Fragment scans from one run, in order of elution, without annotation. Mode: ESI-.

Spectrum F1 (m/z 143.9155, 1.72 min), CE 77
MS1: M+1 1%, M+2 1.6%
strong (>30%): 99.926 56.995
medium (5-30%): 60.993 80.917 100.926 100.985
weak (<5%): 143.916 99.045

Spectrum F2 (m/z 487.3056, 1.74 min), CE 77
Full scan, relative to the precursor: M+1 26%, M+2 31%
strong (>30%): 61.988 162.918 442.980 58.037 70.103

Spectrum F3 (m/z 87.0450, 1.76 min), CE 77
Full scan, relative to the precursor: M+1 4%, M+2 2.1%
strong (>30%): 87.045
medium (5-30%): 63.810 81.594 80.938 57.802 64.471

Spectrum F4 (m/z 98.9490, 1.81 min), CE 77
strong (>30%): 98.949
medium (5-30%): 82.954
weak (<5%): 60.993 77.086

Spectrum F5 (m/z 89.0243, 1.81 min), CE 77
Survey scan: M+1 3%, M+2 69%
strong (>30%): 89.024
medium (5-30%): 67.755 57.192

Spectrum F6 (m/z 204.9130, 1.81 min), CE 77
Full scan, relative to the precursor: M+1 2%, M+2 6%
strong (>30%): 59.985 56.995 166.054 79.957 204.913
medium (5-30%): 72.969 114.936 92.066 144.837 116.934

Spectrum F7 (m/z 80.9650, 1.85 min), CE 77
strong (>30%): 80.965
weak (<5%): 50.585 51.600

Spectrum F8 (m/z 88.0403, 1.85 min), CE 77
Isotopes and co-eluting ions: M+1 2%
strong (>30%): 88.040
medium (5-30%): 71.983 71.630

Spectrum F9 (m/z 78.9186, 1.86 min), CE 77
strong (>30%): 78.919
weak (<5%): 61.988 60.993 64.606 55.658

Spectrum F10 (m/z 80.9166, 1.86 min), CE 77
strong (>30%): 80.917
weak (<5%): 65.014

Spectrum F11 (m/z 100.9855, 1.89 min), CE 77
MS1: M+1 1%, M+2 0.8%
strong (>30%): 56.995 60.993
medium (5-30%): 61.988
weak (<5%): 84.951 100.986 71.011

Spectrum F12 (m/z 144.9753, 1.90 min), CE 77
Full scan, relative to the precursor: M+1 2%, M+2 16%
strong (>30%): 99.926 56.995
medium (5-30%): 61.988 60.993 100.926 100.986
weak (<5%): 101.924 118.041 101.981

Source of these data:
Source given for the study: Mus musculus
Instrument: Thermo Q Exactive Orbitrap
Preparation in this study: Stool homogenized in 50% acetonitrile, extracted with cold methanol containing labelled internal standards; 10 uL injected on HILIC (ZIC-pHILIC) LC-MS, Q Exactive Orbitrap, full scan with polarity switching, 85-1275 m/z; IDEOM processing.
Study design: Germ-free NOD mice were colonized with stool microbiota from human trial participants who did or did not respond to short-chain fatty acid biotherapy. Stool metabolomes of the pups were compared between mice receiving responder and non-responder microbiota.
Sample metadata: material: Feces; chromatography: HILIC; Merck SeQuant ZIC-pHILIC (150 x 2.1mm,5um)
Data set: Human to mouse microbiota transfer model demonstrates disease-modifying effects of the short-chain fatty acid biotherapy modified microbiota
